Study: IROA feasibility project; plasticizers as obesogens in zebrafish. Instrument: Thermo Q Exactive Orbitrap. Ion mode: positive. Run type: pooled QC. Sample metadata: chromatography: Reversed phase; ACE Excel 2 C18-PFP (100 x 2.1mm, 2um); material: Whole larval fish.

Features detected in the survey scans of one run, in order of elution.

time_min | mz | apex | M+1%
12.23 | 135.080 | 9.5e4 | -
12.23 | 102.061 | 5.5e4 | -
12.24 | 79.018 | 1.9e5 | -
12.24 | 324.273 | 3.2e4 | -
12.24 | 84.064 | 1.5e5 | -
12.24 | 97.076 | 9.9e4 | -
12.24 | 227.200 | 7.6e4 | -
12.24 | 111.541 | 2.3e5 | -
12.24 | 89.507 | 1.0e5 | -
12.24 | 263.221 | 4.5e4 | -
12.24 | 280.247 | 4.1e4 | -
12.25 | 285.203 | 4.1e4 | -
12.25 | 79.018 | 1.9e5 | -
12.28 | 82.537 | 1.9e5 | -
12.28 | 92.522 | 1.2e5 | -
12.28 | 241.178 | 4.4e4 | -
12.28 | 373.293 | 4.3e4 | 25
12.30 | 82.022 | 9.7e4 | -
12.30 | 89.506 | 9.2e4 | -
12.30 | 295.189 | 5.5e4 | 25
12.31 | 122.071 | 4.2e4 | -
12.31 | 83.517 | 3.9e4 | -
12.31 | 545.366 | 3.6e4 | -
12.31 | 318.300 | 1.3e5 | 20
12.31 | 288.289 | 4.4e4 | -
12.31 | 73.532 | 4.3e4 | -
12.32 | 540.411 | 2.1e5 | 31
12.32 | 102.006 | 5.3e4 | -
12.32 | 523.385 | 5.2e4 | 31
12.33 | 79.018 | 1.6e5 | -
12.34 | 89.506 | 1.0e5 | -
12.34 | 102.028 | 3.5e4 | -
12.35 | 355.283 | 4.0e4 | 28
12.35 | 108.056 | 3.9e4 | -
12.35 | 171.138 | 2.0e5 | 12
12.35 | 413.287 | 1.6e5 | 23
12.35 | 89.506 | 8.8e4 | -
12.35 | 373.293 | 7.5e4 | 26
12.35 | 391.306 | 6.4e4 | 25
12.36 | 79.018 | 1.8e5 | -
12.36 | 255.195 | 3.5e4 | -
12.37 | 111.117 | 1.1e5 | 9
12.37 | 183.174 | 5.9e4 | -
12.37 | 239.162 | 5.0e4 | -
12.38 | 327.006 | 2.6e5 | 10
12.38 | 98.984 | 8.4e4 | -
12.38 | 331.002 | 8.2e4 | 12
12.38 | 348.988 | 6.7e4 | 11
12.38 | 169.093 | 3.7e4 | -
12.38 | 153.091 | 3.4e4 | -
12.38 | 79.018 | 1.6e5 | -
12.38 | 290.267 | 7.7e4 | 16
12.39 | 95.060 | 5.3e4 | -
12.40 | 186.221 | 1.6e5 | 16
12.40 | 185.153 | 5.3e4 | -
12.42 | 149.023 | 1.5e5 | 10
12.42 | 245.077 | 2.7e5 | 13
12.43 | 163.132 | 2.0e5 | 10
12.43 | 277.178 | 3.9e4 | -
12.43 | 382.316 | 3.7e4 | -
12.43 | 359.238 | 1.9e5 | 19
12.43 | 103.075 | 6.9e4 | -
12.43 | 107.070 | 3.9e4 | -
12.45 | 79.018 | 1.6e5 | -
12.45 | 82.537 | 1.5e5 | -
12.45 | 89.507 | 8.2e4 | -
12.46 | 213.148 | 1.2e5 | 12
12.47 | 191.143 | 8.3e4 | 16
12.47 | 195.138 | 6.7e4 | 15
12.47 | 227.164 | 3.2e4 | -
12.48 | 102.007 | 5.3e4 | -
12.50 | 376.201 | 2.2e5 | 22
12.51 | 79.018 | 1.6e5 | -
12.52 | 311.185 | 1.2e5 | 24
12.52 | 288.254 | 3.3e4 | -
12.52 | 293.174 | 3.2e4 | -
12.52 | 310.234 | 3.5e4 | -
12.53 | 211.169 | 3.3e4 | -
12.55 | 393.285 | 1.4e5 | 21
12.55 | 376.259 | 8.0e4 | 27
12.55 | 82.537 | 1.4e5 | -
12.55 | 398.240 | 6.8e4 | 26
12.55 | 421.317 | 4.0e4 | 27
12.56 | 79.018 | 1.8e5 | -
12.58 | 200.201 | 1.9e5 | 16
12.59 | 217.180 | 1.1e5 | 10
12.59 | 88.023 | 8.4e4 | -
12.59 | 169.093 | 5.5e4 | -
12.59 | 193.122 | 1.2e5 | 13
12.60 | 92.522 | 9.5e4 | -
12.60 | 244.263 | 1.3e5 | 19
12.60 | 89.507 | 8.4e4 | -
12.61 | 90.507 | 4.9e4 | -
12.62 | 181.122 | 9.4e4 | 14
12.62 | 241.142 | 8.0e4 | 20
12.62 | 310.257 | 4.8e4 | 20
12.62 | 89.507 | 8.1e4 | -
12.65 | 89.506 | 7.6e4 | -
12.65 | 272.257 | 2.5e5 | 17
12.66 | 85.101 | 6.7e4 | -
12.66 | 102.062 | 3.5e4 | -
12.66 | 293.152 | 5.4e4 | 15
12.67 | 79.018 | 1.5e5 | -
12.67 | 598.449 | 1.0e5 | 36
12.67 | 102.028 | 3.7e4 | -
12.68 | 102.061 | 4.8e4 | -
12.68 | 217.104 | 6.1e4 | 30
12.68 | 335.183 | 4.8e4 | -
12.69 | 295.189 | 3.0e5 | 20
12.69 | 330.227 | 9.1e4 | 19
12.69 | 239.127 | 4.3e4 | -
12.69 | 267.195 | 3.3e4 | -
12.69 | 89.506 | 7.3e4 | -
12.70 | 288.289 | 8.8e4 | 25
12.72 | 299.257 | 8.8e4 | 17
12.72 | 317.268 | 4.4e4 | 19
12.72 | 339.250 | 3.3e4 | -
12.72 | 219.195 | 1.1e5 | 14
12.72 | 89.507 | 8.4e4 | -
12.72 | 236.222 | 6.9e4 | 13
12.72 | 90.507 | 4.8e4 | -
12.72 | 281.247 | 3.8e4 | 15
12.73 | 79.018 | 1.4e5 | -
12.74 | 82.537 | 1.3e5 | -
12.74 | 200.237 | 3.7e4 | -
12.75 | 244.226 | 3.6e4 | -
12.77 | 186.185 | 4.7e4 | -
12.77 | 196.591 | 9.2e4 | 18
12.77 | 339.152 | 5.0e4 | 19
12.77 | 187.585 | 4.9e4 | 18
12.77 | 221.117 | 3.9e4 | -
12.77 | 374.164 | 3.7e4 | 20
12.77 | 233.210 | 3.3e4 | -
12.78 | 225.148 | 7.4e4 | 15
12.78 | 415.212 | 1.3e5 | 30
12.78 | 460.269 | 8.5e4 | 25
12.79 | 437.193 | 2.7e5 | 28
12.79 | 432.237 | 8.0e4 | 31
12.79 | 79.018 | 1.3e5 | -
12.79 | 453.167 | 6.9e4 | -
12.80 | 281.247 | 1.5e5 | 22
12.80 | 299.256 | 1.4e5 | 22
12.80 | 339.250 | 6.5e4 | 20
12.80 | 334.294 | 4.9e4 | 25
12.80 | 219.138 | 4.3e4 | 26
12.80 | 223.063 | 1.6e5 | -
12.80 | 171.138 | 1.1e5 | 10
12.80 | 315.092 | 6.9e4 | 20
12.80 | 153.127 | 6.4e4 | -
12.81 | 297.081 | 1.9e5 | 25
12.81 | 332.119 | 1.2e5 | 23
12.81 | 197.537 | 1.1e5 | 27
12.81 | 353.049 | 3.4e4 | 32
12.81 | 82.537 | 1.2e5 | -
12.81 | 219.174 | 1.1e5 | 16
12.82 | 79.018 | 1.3e5 | -
12.83 | 89.506 | 8.2e4 | -
12.84 | 183.174 | 4.0e4 | -
12.85 | 205.158 | 3.8e4 | -
12.87 | 227.200 | 1.7e5 | 13
12.87 | 249.182 | 1.3e5 | 11
12.88 | 244.226 | 3.8e4 | -
12.88 | 245.150 | 3.5e4 | -
12.88 | 200.201 | 1.1e5 | 12
12.88 | 89.507 | 7.8e4 | -
12.88 | 82.022 | 6.5e4 | -
12.88 | 102.028 | 3.5e4 | -
12.89 | 79.018 | 1.4e5 | -
12.89 | 338.289 | 3.8e4 | 23
12.89 | 70.013 | 1.8e5 | -
12.89 | 227.128 | 1.1e5 | 15
12.89 | 249.109 | 9.8e4 | 11
12.89 | 227.164 | 8.6e4 | 15
12.89 | 209.153 | 4.3e4 | -
12.89 | 155.106 | 3.5e4 | -
12.91 | 288.289 | 5.9e4 | 23
12.91 | 353.144 | 4.3e4 | -
12.91 | 251.164 | 2.4e5 | 16
12.91 | 253.141 | 4.5e4 | -
12.91 | 167.107 | 3.6e4 | -
12.92 | 231.158 | 5.7e4 | -
12.92 | 294.262 | 1.1e5 | 19
12.92 | 277.237 | 1.1e5 | 18
12.93 | 299.220 | 1.2e5 | 19
12.93 | 528.409 | 6.5e4 | 30
12.93 | 401.288 | 4.2e4 | 26
12.95 | 79.018 | 1.4e5 | -
12.96 | 258.279 | 1.5e5 | 16
12.96 | 265.178 | 8.6e4 | 24
12.97 | 219.138 | 1.9e5 | 22
12.97 | 185.153 | 7.7e4 | -
12.97 | 89.507 | 7.0e4 | -
12.97 | 317.268 | 2.3e5 | 20
12.97 | 334.294 | 1.2e5 | 20
12.97 | 263.237 | 6.1e4 | -
12.98 | 339.250 | 3.0e5 | 19
12.98 | 484.382 | 1.3e5 | 24
12.99 | 233.210 | 2.8e5 | 13
12.99 | 250.238 | 7.8e4 | 14
12.99 | 656.492 | 4.5e4 | -
12.99 | 107.070 | 3.5e4 | -
12.99 | 79.018 | 1.3e5 | -
12.99 | 215.163 | 6.8e4 | 10
12.99 | 200.201 | 3.9e4 | -
12.99 | 286.309 | 3.4e4 | -
13.00 | 127.111 | 3.8e4 | -
13.01 | 241.107 | 8.3e4 | 13
13.01 | 233.190 | 1.1e5 | 19
13.01 | 89.506 | 6.4e4 | -
13.02 | 82.022 | 5.4e4 | -
13.02 | 227.200 | 7.4e4 | 15
13.02 | 423.330 | 3.3e4 | -
13.03 | 440.358 | 1.8e5 | 25
13.03 | 445.312 | 3.5e4 | 26
13.03 | 256.263 | 5.3e4 | 20
13.05 | 281.172 | 7.9e4 | 12
13.05 | 79.018 | 1.3e5 | -
13.05 | 160.133 | 5.4e4 | -
13.05 | 223.169 | 5.0e4 | 16
13.05 | 190.099 | 4.0e4 | -
13.05 | 241.180 | 3.5e4 | -
13.08 | 396.332 | 2.4e5 | 21
13.08 | 79.018 | 1.1e5 | -
13.08 | 401.288 | 8.4e4 | 21
13.08 | 379.303 | 5.9e4 | 26
13.08 | 162.076 | 9.1e4 | -
13.08 | 197.190 | 6.2e4 | 18
13.09 | 307.188 | 6.9e4 | -
13.09 | 457.203 | 3.4e4 | 32
13.10 | 89.507 | 7.2e4 | -
13.11 | 179.106 | 2.8e5 | 12
13.11 | 252.196 | 4.5e4 | -
13.12 | 70.013 | 1.4e5 | -
13.12 | 79.018 | 1.1e5 | -
13.12 | 528.409 | 3.3e4 | 36
13.13 | 141.091 | 5.4e4 | -
13.13 | 352.304 | 2.7e5 | 21
13.13 | 335.279 | 1.4e5 | 22
13.13 | 357.261 | 1.2e5 | 21
13.13 | 89.506 | 7.5e4 | -
13.13 | 110.522 | 7.0e4 | -
13.13 | 213.185 | 5.1e4 | 14
13.14 | 79.018 | 1.2e5 | -
13.14 | 258.279 | 3.7e4 | -
13.14 | 317.172 | 1.5e5 | 19
13.14 | 217.122 | 1.0e5 | 16
13.15 | 295.189 | 3.1e5 | 19
13.15 | 214.253 | 1.1e5 | 15
13.15 | 259.167 | 3.3e4 | -
13.16 | 197.153 | 1.7e5 | 13
13.16 | 89.507 | 6.1e4 | -
13.17 | 484.382 | 5.9e4 | 29
13.17 | 312.215 | 3.2e4 | -
13.17 | 308.279 | 2.3e5 | 19
13.17 | 313.233 | 2.1e5 | 19
13.17 | 291.252 | 2.0e5 | 16
13.19 | 289.178 | 3.5e4 | -
13.21 | 163.075 | 6.5e4 | 13
13.21 | 221.117 | 5.9e4 | 12
13.21 | 105.033 | 4.3e4 | -
13.22 | 440.358 | 1.0e5 | 26
13.22 | 253.179 | 7.2e4 | -
13.24 | 269.209 | 1.7e5 | 15
13.24 | 247.226 | 1.1e5 | -
13.24 | 264.253 | 4.1e4 | 19
13.25 | 205.122 | 8.6e4 | 12
13.25 | 107.049 | 8.3e4 | -
13.25 | 149.059 | 8.2e4 | 13
13.25 | 89.506 | 6.7e4 | -
13.25 | 323.159 | 3.5e4 | -
13.25 | 200.101 | 3.4e4 | 35
13.26 | 396.332 | 1.4e5 | 25
13.26 | 401.288 | 4.8e4 | 28
13.26 | 714.537 | 3.3e4 | 43
13.27 | 115.075 | 3.7e4 | -
13.28 | 70.013 | 1.1e5 | -
13.28 | 79.018 | 1.1e5 | -
13.28 | 315.252 | 3.4e4 | -
13.29 | 297.242 | 3.5e4 | -
13.30 | 259.189 | 7.8e4 | 15
13.30 | 147.065 | 3.2e4 | -
13.30 | 129.055 | 3.5e4 | -
13.31 | 82.022 | 4.1e4 | -
13.31 | 79.018 | 9.9e4 | -
13.31 | 315.194 | 4.3e4 | 21
13.32 | 267.172 | 4.2e4 | -
13.32 | 255.232 | 4.4e4 | -
13.33 | 352.304 | 1.5e5 | 22
13.33 | 335.279 | 8.0e4 | 24
13.33 | 357.261 | 7.3e4 | 21
13.33 | 89.506 | 7.0e4 | -
13.35 | 129.070 | 5.0e4 | -
13.35 | 221.117 | 1.0e5 | 15
13.36 | 193.123 | 3.5e4 | -
13.36 | 383.165 | 9.4e4 | 22
13.38 | 308.279 | 1.4e5 | 20
13.38 | 313.233 | 1.4e5 | 20
13.38 | 291.253 | 1.2e5 | 18
13.38 | 89.506 | 6.9e4 | -
13.38 | 322.271 | 4.2e4 | -
13.39 | 267.172 | 2.3e5 | 16
13.39 | 289.154 | 6.1e4 | -
13.41 | 178.568 | 1.1e5 | 18
13.41 | 440.358 | 4.0e4 | 23
13.41 | 149.059 | 6.6e4 | 11
13.44 | 89.506 | 6.1e4 | -
13.45 | 79.018 | 9.6e4 | -
13.45 | 200.201 | 1.1e5 | 12
13.45 | 90.507 | 3.6e4 | -
13.46 | 396.332 | 1.1e5 | 24
13.46 | 401.287 | 4.0e4 | 22
13.46 | 127.111 | 3.8e4 | -
13.46 | 378.213 | 3.5e4 | -
13.47 | 247.226 | 8.3e4 | -
13.47 | 322.272 | 3.6e4 | -
13.48 | 182.190 | 4.6e4 | -
13.48 | 85.101 | 3.7e4 | -
13.49 | 269.209 | 1.8e5 | 17
13.50 | 89.506 | 6.3e4 | -
13.50 | 107.070 | 3.6e4 | -
13.52 | 167.142 | 4.4e4 | 16
13.52 | 185.153 | 1.2e5 | 11
13.52 | 249.184 | 8.8e4 | 13
13.52 | 211.169 | 3.8e4 | -
13.53 | 335.279 | 3.1e5 | 18
13.53 | 357.261 | 2.5e5 | 20
13.53 | 355.224 | 5.4e4 | 19
13.53 | 181.064 | 4.0e4 | -
13.55 | 89.506 | 5.3e4 | -
13.55 | 167.034 | 2.7e5 | 10
13.56 | 155.070 | 5.7e4 | -
13.57 | 89.506 | 6.0e4 | -
13.58 | 149.059 | 1.2e5 | 10
13.58 | 336.309 | 5.2e4 | 25
13.58 | 315.122 | 4.2e4 | 20
13.59 | 337.103 | 3.0e5 | 20
13.59 | 228.269 | 1.9e5 | 17
13.59 | 322.271 | 9.8e4 | 17
13.59 | 282.279 | 7.4e4 | 22
13.59 | 229.143 | 7.2e4 | -
13.59 | 251.124 | 3.7e4 | -
13.59 | 322.293 | 3.5e4 | 23
13.59 | 366.320 | 3.5e4 | 22
13.61 | 199.169 | 1.6e5 | 12
13.61 | 181.159 | 4.6e4 | 16
13.63 | 444.307 | 2.2e5 | 21
13.63 | 79.018 | 9.0e4 | -
13.63 | 457.301 | 7.7e4 | 24
13.63 | 437.203 | 6.8e4 | 22
13.63 | 430.292 | 4.4e4 | 18
13.63 | 499.314 | 4.3e4 | 24
13.64 | 271.227 | 6.6e4 | 18
13.64 | 82.022 | 3.4e4 | -
13.65 | 79.018 | 6.4e4 | -
13.66 | 99.512 | 6.5e4 | -
13.66 | 264.253 | 1.2e5 | 15
13.66 | 89.507 | 5.6e4 | -
13.66 | 85.076 | 3.7e4 | -
13.66 | 84.058 | 3.6e4 | -
13.67 | 107.070 | 3.2e4 | -
13.68 | 117.070 | 3.5e4 | -
13.69 | 153.127 | 3.5e4 | -
13.70 | 170.096 | 4.1e4 | -
13.70 | 159.138 | 3.4e4 | -
13.70 | 251.127 | 5.3e4 | 18
13.72 | 258.279 | 2.6e5 | 18
13.72 | 90.507 | 4.1e4 | -
13.73 | 322.271 | 8.4e4 | 17
13.73 | 282.279 | 7.0e4 | 21
13.73 | 89.506 | 5.2e4 | -
13.73 | 265.215 | 3.2e4 | -
13.74 | 240.232 | 9.6e4 | 18
13.74 | 211.205 | 4.4e4 | 16
13.75 | 89.507 | 5.9e4 | -
13.78 | 117.070 | 4.6e4 | -
13.78 | 255.232 | 3.9e4 | -
13.80 | 90.507 | 3.7e4 | -
13.80 | 251.070 | 2.1e5 | 17
13.80 | 325.144 | 1.2e5 | 25
13.80 | 370.201 | 7.9e4 | 25
13.81 | 197.095 | 9.0e4 | 16
13.81 | 267.195 | 4.2e4 | -
13.82 | 277.178 | 4.1e4 | 26
13.82 | 221.117 | 6.8e4 | -
13.83 | 79.018 | 6.1e4 | -
13.83 | 258.242 | 3.4e4 | -
13.84 | 219.175 | 8.8e4 | 19
13.84 | 89.506 | 5.3e4 | -
13.85 | 271.227 | 5.9e4 | 19
13.85 | 237.184 | 5.6e4 | 18
13.85 | 260.200 | 4.9e4 | 15
13.85 | 125.060 | 3.9e4 | -
13.87 | 84.044 | 4.0e4 | -
13.89 | 81.520 | 2.7e5 | -
13.89 | 193.158 | 3.5e4 | -
13.90 | 89.506 | 5.2e4 | -
13.91 | 190.071 | 1.0e5 | -
13.91 | 297.081 | 1.8e5 | 24
13.91 | 223.063 | 1.4e5 | -
13.91 | 445.254 | 1.1e5 | 28
